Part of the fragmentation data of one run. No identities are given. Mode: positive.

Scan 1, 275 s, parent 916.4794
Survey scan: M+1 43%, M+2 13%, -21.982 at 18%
strong (>30%): 916.477
medium (5-30%): 666.060 791.073 792.093 414.011 416.001 539.031 664.067 667.061 670.081 686.022 698.011 789.094
weak (<5%): 46.070 199.201 323.184 328.733 363.737

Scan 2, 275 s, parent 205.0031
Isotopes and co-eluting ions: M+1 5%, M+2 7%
strong (>30%): 163.976 56.966 118.071
medium (5-30%): 146.064 100.010 143.077 72.082 120.938 132.084 144.089 181.988
weak (<5%): 97.992 117.062 142.078 60.044 74.977 85.997 115.065

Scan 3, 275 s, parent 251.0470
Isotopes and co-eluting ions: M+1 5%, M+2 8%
strong (>30%): 126.027
medium (5-30%): 108.014
weak (<5%): 44.051

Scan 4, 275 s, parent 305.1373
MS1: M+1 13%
strong (>30%): 126.027
medium (5-30%): 150.057 226.107 112.088 110.073 270.095 108.013 232.116 156.080 244.114 243.132 214.103 199.096 83.061 124.077 305.136 242.105 200.087

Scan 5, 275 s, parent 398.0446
strong (>30%): 148.007 273.018
medium (5-30%): 288.996 126.027
weak (<5%): 132.103 86.098 291.030 112.089 243.138 307.007 398.041 95.063 108.013 128.029 150.059 191.043 199.090 226.103

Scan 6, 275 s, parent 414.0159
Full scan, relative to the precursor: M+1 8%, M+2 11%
strong (>30%): 288.996
medium (5-30%): 163.976
weak (<5%): 307.005 271.969

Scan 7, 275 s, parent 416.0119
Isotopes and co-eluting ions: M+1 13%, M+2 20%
strong (>30%): 290.992 288.994
medium (5-30%): 163.969 307.003 309.000 165.967
weak (<5%): 166.092 111.044 126.024 129.059 207.024 258.709 271.976 273.961 290.101 414.023 48.026 56.962

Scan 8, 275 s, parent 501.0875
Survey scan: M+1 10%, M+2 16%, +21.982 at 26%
strong (>30%): 126.026 251.044
weak (<5%): 288.991 290.999

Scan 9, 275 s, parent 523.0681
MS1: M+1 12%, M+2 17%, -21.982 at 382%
strong (>30%): 148.009 273.029
medium (5-30%): 398.035 251.047 126.024

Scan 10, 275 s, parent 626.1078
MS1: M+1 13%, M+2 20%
strong (>30%): 251.047
medium (5-30%): 376.065 126.024
weak (<5%): 148.007 501.095 273.034

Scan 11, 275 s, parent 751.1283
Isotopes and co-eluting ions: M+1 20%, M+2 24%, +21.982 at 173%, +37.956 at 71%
strong (>30%): 501.088 376.065 251.044
medium (5-30%): 126.027 626.110
weak (<5%): 751.123 499.535 137.926

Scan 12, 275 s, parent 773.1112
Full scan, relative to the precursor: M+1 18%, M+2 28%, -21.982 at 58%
strong (>30%): 523.072
medium (5-30%): 398.046
weak (<5%): 773.101 648.084 501.095 376.070 273.027 251.047

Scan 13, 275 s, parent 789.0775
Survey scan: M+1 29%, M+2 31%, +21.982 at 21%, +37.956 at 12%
strong (>30%): 539.035 414.017 664.060
medium (5-30%): 523.075 398.052
weak (<5%): 476.525 539.547 601.543 773.124 273.032 289.006 477.010 648.095

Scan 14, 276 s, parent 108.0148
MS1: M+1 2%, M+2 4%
strong (>30%): 44.051
medium (5-30%): 81.048 92.054 40.019 41.028 41.941 47.938 48.905 51.955 52.894 58.060 62.945 64.969 66.096 67.028 67.991 71.018 75.042

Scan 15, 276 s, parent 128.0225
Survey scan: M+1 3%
strong (>30%): 44.051
weak (<5%): 66.967 42.035 45.035 80.981 82.067 82.962 110.010 128.024

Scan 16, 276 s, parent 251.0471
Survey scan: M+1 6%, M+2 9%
strong (>30%): 126.027
medium (5-30%): 108.014
weak (<5%): 44.051

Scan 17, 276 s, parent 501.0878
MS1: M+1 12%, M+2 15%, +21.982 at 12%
strong (>30%): 126.027 251.047
medium (5-30%): 108.013

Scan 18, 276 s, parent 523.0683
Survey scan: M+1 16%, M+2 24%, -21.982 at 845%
strong (>30%): 148.007 273.027
medium (5-30%): 398.041 251.047 126.027
weak (<5%): 247.209 256.044 272.203 273.227 418.022 523.069

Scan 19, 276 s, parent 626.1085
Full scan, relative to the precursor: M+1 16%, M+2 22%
strong (>30%): 251.047
medium (5-30%): 376.065 126.026

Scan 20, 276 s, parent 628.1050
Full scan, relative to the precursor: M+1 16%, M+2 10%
strong (>30%): 251.047 253.046
medium (5-30%): 376.065 126.026 378.065
weak (<5%): 252.045 128.021 503.078

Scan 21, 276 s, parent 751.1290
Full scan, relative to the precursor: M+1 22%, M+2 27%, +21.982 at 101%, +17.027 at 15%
strong (>30%): 501.085 376.065 251.047
medium (5-30%): 626.113 253.044
weak (<5%): 126.027 378.068 127.033 374.918

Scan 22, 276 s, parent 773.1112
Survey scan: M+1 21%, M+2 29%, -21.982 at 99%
strong (>30%): 523.069
medium (5-30%): 398.052
weak (<5%): 648.077 501.079 773.101 376.068 273.032 251.049 148.014

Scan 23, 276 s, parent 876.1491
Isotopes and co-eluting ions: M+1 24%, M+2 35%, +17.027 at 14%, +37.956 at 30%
strong (>30%): 626.106 501.085
medium (5-30%): 751.138 523.069 251.042 376.068
weak (<5%): 126.027 398.058 688.616 876.155 273.029 563.607 624.177 648.070 773.128

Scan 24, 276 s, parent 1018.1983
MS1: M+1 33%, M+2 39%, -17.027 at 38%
strong (>30%): 876.155 751.138
medium (5-30%): 626.113 1001.163 813.628
weak (<5%): 501.085 876.650 251.040 814.142 938.657 688.616

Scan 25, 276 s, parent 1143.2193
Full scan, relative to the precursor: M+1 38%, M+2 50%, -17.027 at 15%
strong (>30%): 1001.176 876.147
medium (5-30%): 1126.188 751.123 938.665
weak (<5%): 1018.172 1063.684 626.106 1001.652 251.047 813.628 939.191 1002.186 46.926 765.395 775.091 814.138 876.650

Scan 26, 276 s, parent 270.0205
strong (>30%): 126.025 163.975
medium (5-30%): 44.052 108.017 110.070
weak (<5%): 181.990 207.022 111.075 156.080 157.089 164.982 56.967 86.099 108.998 127.028 243.930 42.035 71.048

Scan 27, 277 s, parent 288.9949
strong (>30%): 163.975
medium (5-30%): 288.991
weak (<5%): 126.025 181.988 56.967 165.969 84.086 100.012 108.016 146.920 271.960

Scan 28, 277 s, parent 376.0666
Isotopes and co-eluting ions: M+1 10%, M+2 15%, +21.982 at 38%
strong (>30%): 126.024
weak (<5%): 163.973 108.016

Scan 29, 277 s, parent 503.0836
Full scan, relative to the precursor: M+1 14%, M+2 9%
strong (>30%): 126.024 251.042 253.037
medium (5-30%): 128.021
weak (<5%): 127.026 149.120 52.990 70.063 81.019 90.886 109.978 114.131 142.140 155.967 176.116 176.842 182.820 199.243

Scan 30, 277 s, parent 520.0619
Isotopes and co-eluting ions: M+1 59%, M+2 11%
strong (>30%): 270.021 251.044 126.025 253.041 414.014
medium (5-30%): 128.020
weak (<5%): 252.050 378.065 395.041 415.030 127.032 184.082 252.266 289.001 332.315 333.030 376.070 506.087

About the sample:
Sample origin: Homo sapiens
Acquired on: ABI Sciex 6600 TripleTOF
Preparation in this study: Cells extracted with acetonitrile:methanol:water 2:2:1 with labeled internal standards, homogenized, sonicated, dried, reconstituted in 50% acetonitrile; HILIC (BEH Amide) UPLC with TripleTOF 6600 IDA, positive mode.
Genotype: wild type
Strain: MCF-7
Material: breast cancer cells
Run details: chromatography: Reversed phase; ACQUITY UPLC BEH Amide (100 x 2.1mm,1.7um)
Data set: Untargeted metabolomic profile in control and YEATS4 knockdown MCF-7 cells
